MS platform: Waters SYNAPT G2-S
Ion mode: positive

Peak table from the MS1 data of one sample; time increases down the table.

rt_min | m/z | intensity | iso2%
11.83 | 692.832 | 3.2e2 | -
11.83 | 685.199 | 2.0e2 | -
11.83 | 263.127 | 1.9e2 | -
11.88 | 199.095 | 3.8e2 | -
11.88 | 299.110 | 3.6e2 | -
11.88 | 338.109 | 2.3e2 | -
11.88 | 438.854 | 2.1e2 | -
11.96 | 355.152 | 8.0e2 | -
11.96 | 274.168 | 4.0e2 | -
11.96 | 259.913 | 3.7e2 | -
11.96 | 287.146 | 3.2e2 | -
11.96 | 152.083 | 2.6e2 | -
11.96 | 194.128 | 2.4e2 | -
11.96 | 174.101 | 2.0e2 | -
11.96 | 252.194 | 1.9e2 | -
12.02 | 233.078 | 7.1e2 | -
12.02 | 144.081 | 5.8e2 | -
12.02 | 259.116 | 5.6e2 | -
12.02 | 469.329 | 5.5e2 | -
12.02 | 361.146 | 4.8e2 | -
12.02 | 221.162 | 4.4e2 | -
12.02 | 136.075 | 3.6e2 | -
12.02 | 147.092 | 3.3e2 | -
12.02 | 165.140 | 2.7e2 | -
12.02 | 156.081 | 2.7e2 | -
12.02 | 311.927 | 2.7e2 | -
12.02 | 329.208 | 2.7e2 | -
12.02 | 277.105 | 2.6e2 | -
12.02 | 331.226 | 2.6e2 | -
12.02 | 641.835 | 2.5e2 | -
12.02 | 252.121 | 2.3e2 | -
12.02 | 225.110 | 1.8e2 | -
12.02 | 231.085 | 1.7e2 | -
12.10 | 669.463 | 7.3e2 | -
12.10 | 285.204 | 6.1e2 | -
12.10 | 152.119 | 5.4e2 | -
12.10 | 488.873 | 4.1e2 | -
12.10 | 226.159 | 3.0e2 | -
12.10 | 221.075 | 2.7e2 | -
12.10 | 161.108 | 2.1e2 | -
12.10 | 709.824 | 1.4e2 | -
12.15 | 261.131 | 1.4e3 | -
12.15 | 138.103 | 9.5e2 | -
12.15 | 666.989 | 5.3e2 | -
12.15 | 164.119 | 4.0e2 | -
12.15 | 164.107 | 3.8e2 | -
12.15 | 133.077 | 3.3e2 | -
12.15 | 250.176 | 3.0e2 | -
12.15 | 172.097 | 2.6e2 | -
12.23 | 236.169 | 6.9e2 | -
12.23 | 354.286 | 6.8e2 | -
12.23 | 373.218 | 5.3e2 | -
12.23 | 282.222 | 5.0e2 | -
12.23 | 258.138 | 2.7e2 | -
12.23 | 126.091 | 2.5e2 | -
12.23 | 210.085 | 1.9e2 | -
12.23 | 515.890 | 1.7e2 | -
12.23 | 159.093 | 1.6e2 | -
12.29 | 180.113 | 4.8e2 | -
12.29 | 614.650 | 4.2e2 | -
12.29 | 623.382 | 3.5e2 | -
12.29 | 619.974 | 3.2e2 | -
12.29 | 594.031 | 2.7e2 | -
12.29 | 243.084 | 2.6e2 | -
12.29 | 232.124 | 1.7e2 | -
12.29 | 121.089 | 1.4e2 | -
12.34 | 271.152 | 9.4e2 | -
12.34 | 595.343 | 4.7e2 | -
12.34 | 610.019 | 3.6e2 | -
12.34 | 551.648 | 2.8e2 | -
12.34 | 412.853 | 2.2e2 | -
12.34 | 596.015 | 2.2e2 | -
12.34 | 269.137 | 2.2e2 | -
12.34 | 262.114 | 1.9e2 | -
12.34 | 231.136 | 1.6e2 | -
12.42 | 566.327 | 9.3e2 | -
12.42 | 551.319 | 9.1e2 | -
12.42 | 580.671 | 6.8e2 | -
12.42 | 565.995 | 5.0e2 | -
12.42 | 585.299 | 5.0e2 | -
12.42 | 758.219 | 4.7e2 | 59
12.42 | 355.280 | 4.7e2 | -
12.42 | 564.677 | 4.4e2 | -
12.42 | 586.329 | 4.3e2 | -
12.42 | 599.972 | 3.1e2 | -
12.42 | 207.098 | 2.7e2 | -
12.42 | 323.122 | 2.4e2 | -
12.42 | 629.326 | 2.3e2 | -
12.42 | 180.102 | 2.1e2 | -
12.42 | 368.426 | 1.9e2 | -
12.48 | 570.623 | 8.3e2 | -
12.48 | 536.643 | 6.6e2 | -
12.48 | 822.935 | 4.6e2 | -
12.48 | 192.174 | 3.1e2 | -
12.48 | 257.100 | 3.1e2 | -
12.48 | 779.150 | 3.0e2 | -
12.48 | 780.151 | 2.9e2 | -
12.48 | 181.108 | 2.1e2 | -
12.48 | 155.118 | 2.1e2 | -
12.56 | 355.283 | 7.6e2 | -
12.56 | 162.103 | 6.8e2 | -
12.56 | 800.416 | 6.7e2 | -
12.56 | 698.485 | 4.6e2 | -
12.56 | 727.432 | 3.9e2 | -
12.56 | 139.087 | 3.7e2 | -
12.56 | 127.087 | 3.2e2 | -
12.56 | 749.446 | 2.8e2 | -
12.56 | 781.144 | 2.8e2 | -
12.56 | 778.903 | 2.8e2 | -
12.56 | 302.078 | 2.7e2 | -
12.56 | 329.189 | 2.7e2 | -
12.56 | 165.049 | 2.3e2 | -
12.56 | 206.191 | 2.1e2 | -
12.56 | 184.112 | 2.0e2 | -
12.56 | 279.158 | 1.7e2 | -
12.56 | 126.067 | 1.4e2 | -
12.61 | 467.205 | 1.8e3 | -
12.61 | 734.876 | 5.3e2 | -
12.61 | 437.878 | 5.1e2 | -
12.61 | 683.403 | 4.6e2 | -
12.61 | 712.363 | 4.5e2 | -
12.61 | 705.418 | 4.1e2 | -
12.61 | 734.373 | 3.5e2 | -
12.61 | 175.084 | 3.2e2 | -
12.61 | 771.959 | 2.5e2 | -
12.61 | 345.187 | 2.4e2 | -
12.61 | 308.208 | 2.0e2 | -
12.61 | 207.125 | 1.9e2 | -
12.61 | 106.066 | 1.5e2 | -
12.69 | 187.095 | 7.1e2 | -
12.69 | 193.132 | 4.2e2 | -
12.69 | 188.119 | 3.0e2 | -
12.69 | 250.177 | 2.1e2 | -
12.69 | 126.087 | 2.0e2 | -
12.69 | 269.866 | 1.6e2 | -
12.75 | 399.177 | 5.4e2 | -
12.75 | 283.225 | 3.3e2 | -
12.75 | 151.087 | 3.1e2 | -
12.75 | 251.124 | 2.6e2 | -
12.75 | 272.155 | 1.8e2 | -
12.75 | 241.105 | 1.8e2 | -
12.81 | 123.092 | 1.3e3 | -
12.81 | 108.081 | 6.1e2 | -
12.81 | 631.113 | 5.1e2 | -
12.81 | 369.886 | 3.2e2 | -
12.81 | 153.103 | 3.1e2 | -
12.81 | 150.091 | 2.6e2 | -
12.81 | 111.068 | 1.9e2 | -
12.88 | 257.136 | 1.5e3 | -
12.88 | 371.163 | 1.4e3 | -
12.88 | 387.139 | 3.2e2 | -
12.94 | 550.626 | 4.2e2 | -
12.94 | 259.152 | 3.4e2 | -
12.94 | 138.092 | 3.2e2 | -
12.94 | 166.109 | 3.0e2 | -
12.94 | 316.181 | 2.2e2 | -
13.02 | 167.117 | 3.3e2 | -
13.02 | 327.250 | 3.1e2 | -
13.02 | 190.134 | 2.6e2 | -
13.02 | 233.912 | 2.4e2 | -
13.02 | 561.361 | 2.0e2 | -
13.08 | 109.077 | 8.1e2 | -
13.08 | 180.113 | 3.2e2 | -
13.08 | 226.160 | 3.1e2 | -
13.08 | 251.127 | 2.9e2 | -
13.15 | 339.158 | 1.7e3 | -
13.15 | 102.129 | 1.5e3 | -
13.15 | 231.122 | 7.3e2 | -
13.15 | 414.271 | 4.3e2 | -
13.15 | 235.130 | 3.6e2 | -
13.15 | 206.894 | 3.1e2 | -
13.15 | 441.299 | 3.0e2 | -
13.15 | 130.160 | 2.9e2 | -
13.21 | 243.942 | 2.1e3 | -
13.21 | 105.955 | 1.9e3 | -
13.21 | 107.968 | 1.8e3 | -
13.21 | 144.983 | 1.8e3 | -
13.21 | 218.920 | 1.7e3 | -
13.21 | 128.144 | 1.1e3 | -
13.21 | 437.874 | 9.9e2 | -
13.21 | 178.123 | 9.8e2 | -
13.21 | 342.868 | 8.8e2 | -
13.21 | 146.980 | 8.5e2 | -
13.21 | 252.877 | 8.2e2 | -
13.21 | 311.930 | 7.5e2 | -
13.21 | 294.938 | 6.6e2 | -
13.21 | 427.844 | 5.9e2 | -
13.21 | 175.955 | 5.8e2 | -
13.21 | 258.280 | 5.1e2 | -
13.21 | 320.863 | 5.0e2 | -
13.21 | 290.075 | 4.2e2 | -
13.21 | 385.861 | 3.7e2 | -
13.21 | 259.114 | 3.6e2 | -
13.21 | 241.177 | 3.6e2 | -
13.21 | 135.092 | 2.9e2 | -
13.21 | 185.889 | 2.9e2 | -
13.21 | 221.114 | 2.8e2 | -
13.21 | 372.164 | 2.0e2 | -
13.27 | 624.846 | 1.9e3 | -
13.27 | 106.951 | 1.7e3 | -
13.27 | 488.873 | 1.7e3 | -
13.27 | 368.872 | 1.6e3 | -
13.27 | 379.917 | 1.4e3 | -
13.27 | 174.938 | 1.3e3 | -
13.27 | 750.792 | 1.2e3 | -
13.27 | 234.894 | 1.1e3 | -
13.27 | 354.895 | 1.1e3 | -
13.27 | 640.822 | 1.1e3 | -
13.27 | 410.856 | 9.8e2 | -
13.27 | 682.807 | 9.7e2 | -
13.27 | 259.916 | 9.3e2 | -
13.27 | 123.941 | 7.3e2 | -
13.27 | 270.978 | 6.5e2 | -
13.27 | 255.121 | 5.5e2 | -
13.27 | 426.830 | 5.3e2 | -
13.27 | 505.861 | 5.3e2 | -
13.27 | 453.848 | 4.8e2 | -
13.27 | 351.100 | 4.7e2 | -
13.27 | 327.903 | 3.5e2 | -
13.35 | 144.081 | 9.4e2 | -
13.35 | 120.081 | 2.4e2 | -
13.41 | 143.981 | 1.6e3 | -
13.41 | 133.064 | 1.2e3 | -
13.41 | 110.009 | 8.2e2 | -
13.49 | 108.962 | 1.3e3 | -
13.49 | 122.965 | 9.0e2 | -
13.54 | 109.970 | 7.8e2 | -
13.54 | 109.960 | 4.4e2 | -
13.54 | 141.937 | 3.1e2 | -
13.54 | 112.980 | 2.7e2 | -
13.62 | 116.976 | 1.0e3 | -
13.62 | 230.890 | 8.1e2 | -
13.62 | 102.014 | 5.8e2 | -
13.62 | 127.980 | 3.3e2 | -
13.62 | 130.008 | 3.0e2 | -
13.62 | 118.065 | 2.2e2 | -
13.68 | 111.969 | 1.0e3 | -
13.68 | 138.964 | 5.0e2 | -
13.68 | 219.898 | 3.9e2 | -
13.68 | 217.860 | 2.3e2 | -
13.74 | 142.967 | 1.9e3 | -
13.74 | 191.941 | 1.9e3 | -
13.74 | 131.951 | 1.3e3 | -
13.74 | 201.888 | 8.8e2 | -
13.74 | 124.957 | 8.6e2 | -
13.74 | 173.983 | 6.5e2 | -
13.74 | 138.960 | 4.6e2 | -
13.74 | 115.979 | 4.0e2 | -
13.74 | 113.941 | 3.8e2 | -
13.81 | 208.944 | 1.9e3 | -
13.81 | 172.977 | 1.2e3 | -
13.81 | 101.941 | 7.0e2 | -
13.81 | 307.860 | 6.9e2 | -
13.81 | 135.993 | 6.8e2 | -
13.81 | 303.883 | 4.5e2 | -
13.81 | 188.939 | 4.3e2 | -
13.81 | 216.933 | 3.5e2 | -
13.81 | 218.869 | 3.3e2 | -
13.81 | 322.890 | 3.2e2 | -
13.81 | 155.962 | 2.7e2 | -
13.81 | 258.887 | 2.7e2 | -
13.81 | 130.010 | 2.4e2 | -
13.81 | 131.974 | 2.4e2 | -
13.81 | 185.928 | 2.1e2 | -
13.87 | 117.935 | 2.1e3 | -
13.87 | 209.939 | 1.7e3 | -
13.87 | 160.964 | 5.6e2 | -
13.87 | 166.934 | 3.6e2 | -
13.87 | 385.840 | 3.6e2 | -
13.87 | 261.920 | 3.5e2 | -
13.87 | 100.933 | 3.4e2 | -
13.87 | 131.962 | 3.2e2 | -
13.87 | 186.956 | 3.2e2 | -
13.87 | 260.862 | 1.7e2 | -
13.95 | 197.904 | 6.4e2 | -
13.95 | 222.960 | 4.8e2 | -
13.95 | 145.930 | 4.3e2 | -
13.95 | 251.909 | 3.4e2 | -
13.95 | 130.978 | 3.0e2 | -
13.95 | 142.930 | 2.8e2 | -
13.95 | 280.869 | 2.5e2 | -
13.95 | 232.984 | 2.1e2 | -
13.95 | 158.004 | 1.9e2 | -
13.95 | 156.891 | 1.7e2 | -
14.01 | 149.907 | 6.1e2 | -
14.01 | 194.941 | 2.5e2 | -
14.01 | 310.935 | 2.0e2 | -
14.01 | 173.870 | 1.7e2 | -
14.01 | 325.861 | 1.6e2 | -
14.08 | 167.918 | 2.1e3 | -
14.08 | 193.917 | 9.5e2 | -
14.08 | 286.921 | 8.1e2 | -
14.08 | 262.858 | 7.4e2 | -
14.08 | 357.841 | 6.1e2 | -
14.08 | 234.862 | 3.9e2 | -
14.08 | 250.955 | 3.8e2 | -
14.08 | 177.948 | 2.0e2 | -
14.08 | 128.972 | 1.7e2 | -
14.08 | 161.097 | 1.7e2 | -
14.08 | 152.981 | 1.3e2 | -
14.14 | 130.967 | 1.9e3 | -
14.14 | 247.892 | 9.9e2 | -
14.14 | 275.889 | 6.2e2 | -
14.14 | 227.883 | 4.8e2 | -
14.14 | 193.931 | 3.8e2 | -
14.14 | 285.881 | 3.4e2 | -
14.14 | 270.910 | 3.2e2 | -
14.14 | 375.852 | 3.0e2 | -
14.14 | 213.890 | 2.2e2 | -
14.14 | 139.963 | 2.1e2 | -
14.14 | 206.948 | 1.9e2 | -
14.14 | 309.180 | 1.5e2 | -
14.20 | 269.912 | 9.9e2 | -
14.20 | 309.938 | 8.8e2 | -
14.20 | 273.889 | 5.7e2 | -
14.20 | 197.910 | 4.8e2 | -
14.20 | 290.858 | 3.5e2 | -
14.20 | 183.922 | 2.9e2 | -
14.20 | 218.865 | 2.3e2 | -
14.20 | 373.821 | 1.1e2 | -
14.20 | 112.975 | 1.0e2 | -
14.20 | 140.991 | 7.5e1 | -
14.33 | 211.929 | 2.8e2 | -
14.33 | 197.901 | 2.5e2 | -
14.33 | 309.082 | 1.6e2 | -
14.33 | 229.157 | 1.6e2 | -
14.33 | 284.903 | 1.3e2 | -
14.33 | 105.034 | 1.1e2 | -
14.41 | 287.918 | 3.8e2 | -
14.41 | 172.862 | 2.8e2 | -
14.46 | 187.128 | 3.3e2 | -
14.46 | 270.890 | 2.0e2 | -
14.46 | 264.935 | 1.4e2 | -
14.54 | 265.119 | 1.7e2 | -
14.54 | 257.980 | 1.1e2 | -
14.73 | 267.952 | 1.0e2 | -
14.79 | 227.886 | 6.0e2 | -
